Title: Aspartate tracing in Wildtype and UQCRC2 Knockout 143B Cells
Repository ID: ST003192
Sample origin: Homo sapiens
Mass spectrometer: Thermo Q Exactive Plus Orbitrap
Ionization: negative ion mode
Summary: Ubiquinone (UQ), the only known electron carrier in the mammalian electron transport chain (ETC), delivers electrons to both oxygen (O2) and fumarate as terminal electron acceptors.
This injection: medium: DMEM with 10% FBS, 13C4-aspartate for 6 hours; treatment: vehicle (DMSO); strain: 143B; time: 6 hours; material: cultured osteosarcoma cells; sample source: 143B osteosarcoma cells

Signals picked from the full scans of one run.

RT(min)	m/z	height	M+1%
12.50	166.053	7.2e5	-
12.50	145.097	4.4e5	-
12.50	240.870	3.9e5	-
12.52	129.054	2.7e5	10
12.52	237.871	2.3e5	-
12.54	134.893	6.1e5	-
12.57	78.958	5.5e5	-
12.62	106.040	7.3e5	-
12.62	117.927	4.1e5	-
12.62	121.039	3.0e5	-
12.62	94.036	2.2e5	-
12.64	89.023	3.4e5	-
12.74	130.086	5.1e5	-
12.79	302.051	2.3e6	13
12.79	240.051	7.7e5	10
12.79	342.044	2.5e5	13
12.79	320.062	2.9e6	13
12.81	110.023	2.8e5	-
12.82	419.987	7.2e5	20
12.84	96.968	5.6e5	-
12.84	106.040	5.0e5	-
12.84	128.034	4.6e5	7
12.84	76.969	4.5e5	-
12.86	117.927	4.0e5	-
12.91	106.040	6.4e5	4
12.93	76.969	4.2e5	-
12.98	93.033	3.1e6	-
12.98	123.044	1.0e6	-
12.98	130.086	4.9e5	-
12.98	89.023	3.2e5	-
12.98	91.021	3.0e5	-
12.98	116.070	2.5e5	-
13.01	115.039	2.3e5	-
13.03	166.053	7.3e5	-
13.05	117.927	4.3e5	-
13.10	131.081	3.0e5	-
13.15	173.103	8.7e5	7
13.17	89.023	3.2e5	-
13.22	93.033	3.1e6	-
13.22	106.040	7.4e5	6
13.22	78.958	4.3e5	-
13.22	76.969	4.2e5	-
13.22	107.035	2.6e5	-
13.27	116.070	2.2e5	-
13.30	93.033	3.1e6	-
13.30	106.040	6.7e5	-
13.30	129.054	2.7e5	8
13.30	98.023	2.2e5	-
13.32	153.066	3.5e5	-
13.37	93.033	3.0e6	-
13.39	116.070	2.4e5	-
13.46	93.033	3.0e6	-
13.46	96.968	5.0e5	-
13.46	117.927	4.8e5	-
13.49	76.969	3.8e5	-
13.49	89.023	3.0e5	-
13.54	128.034	4.0e5	-
13.54	121.039	3.1e5	-
13.56	106.040	6.9e5	-
13.56	129.054	3.0e5	7
13.61	93.033	3.2e6	-
13.61	134.893	6.4e5	-
13.61	130.086	5.0e5	-
13.61	89.023	3.2e5	-
13.63	106.040	6.5e5	-
13.83	166.053	8.3e5	-
13.83	134.893	5.3e5	-
13.83	96.968	4.2e5	-
13.85	93.033	3.1e6	-
13.85	76.969	3.7e5	-
13.85	89.023	2.9e5	-
13.90	117.927	4.7e5	-
13.93	130.086	4.6e5	-
13.93	128.034	3.6e5	-
13.93	116.070	2.3e5	-
13.95	89.023	3.3e5	-
13.97	106.040	9.0e5	5
13.97	107.035	3.5e5	-
13.97	109.039	2.5e5	-
14.00	76.969	3.6e5	-
14.00	115.039	2.4e5	-
14.02	166.053	8.5e5	-
14.07	121.039	3.0e5	-
14.12	117.927	5.0e5	-
14.17	130.086	4.6e5	-
14.17	128.034	3.6e5	-
14.19	117.927	5.2e5	-
14.19	116.070	2.5e5	-
14.22	106.040	1.3e6	-
14.22	166.053	8.8e5	-
14.22	107.035	4.9e5	-
14.22	109.039	3.9e5	-
14.22	132.055	3.5e5	-
14.27	115.039	2.3e5	-
14.27	94.036	2.3e5	-
14.29	134.893	5.9e5	-
14.29	130.086	4.4e5	-
14.34	96.968	4.3e5	-
14.36	129.054	3.1e5	-
14.41	106.040	1.3e6	-
14.41	107.035	4.5e5	-
14.41	83.024	2.5e5	-
14.44	117.927	5.2e5	-
14.46	96.968	3.6e5	-
14.46	89.023	3.3e5	-
14.51	76.969	3.7e5	-
14.56	106.040	6.9e5	-
14.58	89.023	3.4e5	-
14.61	76.969	3.7e5	-
14.63	130.086	4.4e5	-
14.63	128.034	3.7e5	-
14.63	116.070	2.3e5	-
14.66	117.927	5.8e5	-
14.66	91.021	3.0e5	-
14.66	101.023	2.3e5	-
14.68	115.039	2.3e5	-
14.73	89.023	3.1e5	-
14.73	94.992	2.4e5	-
14.75	106.040	1.2e6	-
14.87	107.035	7.4e5	-
14.87	132.055	4.7e5	-
14.87	83.024	3.3e5	-
14.87	145.051	2.5e5	-
14.87	134.035	2.4e5	-
14.90	134.893	8.9e5	-
14.90	94.992	2.3e5	-
14.92	117.927	5.9e5	-
14.92	76.969	4.0e5	-
14.92	98.023	2.2e5	-
15.00	106.040	1.0e6	-
15.00	89.023	3.2e5	-
15.00	96.968	3.2e5	-
15.04	117.927	5.9e5	-
15.07	166.053	8.6e5	-
15.07	106.040	6.7e5	-
15.21	107.035	4.9e5	-
15.21	145.051	2.5e5	-
15.24	130.086	4.6e5	-
15.24	89.023	3.2e5	-
15.24	115.039	2.5e5	-
15.29	93.033	2.9e6	-
15.31	117.927	6.1e5	-
15.36	166.053	8.2e5	-
15.36	76.969	3.8e5	-
15.36	96.968	3.1e5	-
15.38	106.040	1.8e6	5
15.38	107.035	6.3e5	-
15.38	109.039	6.0e5	-
15.38	117.927	5.9e5	-
15.38	121.039	4.1e5	7
15.38	132.055	4.1e5	-
15.38	83.024	3.6e5	-
15.38	148.050	2.9e5	-
15.38	141.091	2.5e5	-
15.38	122.035	2.4e5	-
15.38	91.029	2.4e5	-
15.38	98.023	2.2e5	-
15.46	134.893	7.0e5	-
15.46	130.086	4.3e5	-
15.46	89.023	3.3e5	-
15.46	116.070	2.3e5	-
15.51	94.992	3.1e5	-
15.53	106.040	9.2e5	-
15.55	117.927	6.2e5	-
15.63	134.893	2.3e6	-
15.63	128.034	3.9e5	10
15.63	135.893	2.6e5	-
15.65	96.968	3.2e5	-
15.65	129.054	3.2e5	-
15.70	76.969	3.7e5	-
15.72	197.807	1.3e6	-
15.72	195.810	9.9e5	-
15.72	117.927	6.0e5	-
15.77	94.992	3.3e5	-
15.85	134.893	7.9e5	-
15.87	89.023	3.0e5	-
15.92	106.040	1.3e6	6
15.92	117.927	7.0e5	-
15.92	130.086	4.0e5	-
15.92	129.054	2.9e5	-
15.92	83.024	2.5e5	-
15.94	91.021	2.9e5	-
15.99	106.040	7.2e5	-
15.99	76.969	3.9e5	-
15.99	128.034	3.0e5	-
16.02	94.992	3.2e5	-
16.04	117.927	6.8e5	-
16.06	89.023	3.1e5	-
16.09	93.033	2.9e6	-
16.09	130.086	4.1e5	8
16.16	134.893	9.8e5	-
16.16	117.927	7.3e5	-
16.16	128.034	3.3e5	-
16.28	93.033	2.9e6	-
16.28	117.927	7.0e5	-
16.31	94.992	3.8e5	-
16.31	107.035	3.1e5	-
16.33	106.040	8.1e5	-
16.36	76.969	3.8e5	-
